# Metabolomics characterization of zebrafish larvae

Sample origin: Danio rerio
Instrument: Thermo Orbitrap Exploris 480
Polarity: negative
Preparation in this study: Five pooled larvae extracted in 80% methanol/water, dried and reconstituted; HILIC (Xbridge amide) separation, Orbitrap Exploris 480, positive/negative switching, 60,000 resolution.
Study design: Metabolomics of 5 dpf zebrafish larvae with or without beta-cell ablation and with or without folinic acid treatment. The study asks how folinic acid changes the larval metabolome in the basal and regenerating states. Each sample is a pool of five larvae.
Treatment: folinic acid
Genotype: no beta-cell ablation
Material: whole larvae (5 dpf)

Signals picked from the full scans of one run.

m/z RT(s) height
218.964 650 8.3e4
232.925 651 2.0e5
151.040 651 6.6e4
135.045 653 7.2e4
250.982 655 7.2e4
279.039 655 6.2e4
121.029 655 3.7e5
154.947 656 1.5e5
182.032 656 6.9e4
185.028 657 4.2e5
157.123 657 9.0e4
174.954 658 1.2e5
178.973 658 7.2e4
116.929 662 6.7e5
119.035 662 6.2e5
130.087 662 5.6e4
120.032 664 2.2e5
112.986 665 3.5e5
286.912 665 6.6e4
210.932 668 9.1e4
83.025 668 1.2e5
113.024 671 6.0e4
121.029 671 3.7e5
85.004 673 5.9e5
112.986 674 3.8e5
208.935 675 2.2e5
112.986 678 3.6e5
115.040 679 1.4e5
103.042 680 7.5e4
162.982 681 7.7e4
186.031 681 6.2e4
112.986 683 3.8e5
314.930 683 8.9e4
120.032 683 1.9e5
94.981 684 1.9e5
89.024 686 1.6e5
96.970 690 4.7e5
91.004 692 8.0e4
112.986 692 3.7e5
182.989 693 1.4e5
121.029 695 3.6e5
119.035 698 6.7e5
85.004 700 5.6e5
97.041 706 1.1e5
112.986 710 3.6e5
202.066 710 5.8e4
121.029 711 3.9e5
83.025 711 1.3e5
103.042 712 7.3e4
112.986 715 3.6e5
117.929 715 1.1e5
89.024 716 1.7e5
274.880 716 7.8e4
236.953 717 4.9e5
272.883 717 4.6e5
237.952 717 9.8e4
126.965 719 2.8e5
134.895 719 6.8e4
196.903 719 1.2e5
192.911 719 1.1e5
195.906 720 3.6e5
120.032 721 2.6e5
273.883 721 1.2e5
112.986 722 3.1e5
83.025 722 1.1e5
350.861 722 6.3e4
98.972 724 8.3e4
124.002 726 2.5e5
102.020 726 8.7e4
305.024 726 8.4e4
121.029 732 3.6e5
283.029 733 6.1e4
85.004 734 6.0e5
96.970 734 5.3e5
184.010 734 4.3e5
124.002 734 2.5e5
169.995 734 8.4e4
185.043 734 7.4e4
127.001 734 5.4e5
104.043 734 2.2e5
121.029 736 3.7e5
101.024 736 1.9e5
115.040 736 1.6e5
95.025 736 9.5e4
111.020 736 6.5e4
126.965 737 2.9e5
103.044 737 7.0e4
143.071 737 6.2e4
176.936 739 2.3e5
186.008 739 7.5e4
112.986 740 3.0e5
96.970 741 5.2e5
202.091 743 5.7e4
117.046 744 1.3e5
111.020 746 6.5e4
203.023 747 1.4e5
126.965 748 2.8e5
232.975 748 1.2e5
215.960 748 9.7e4
158.893 749 1.2e5
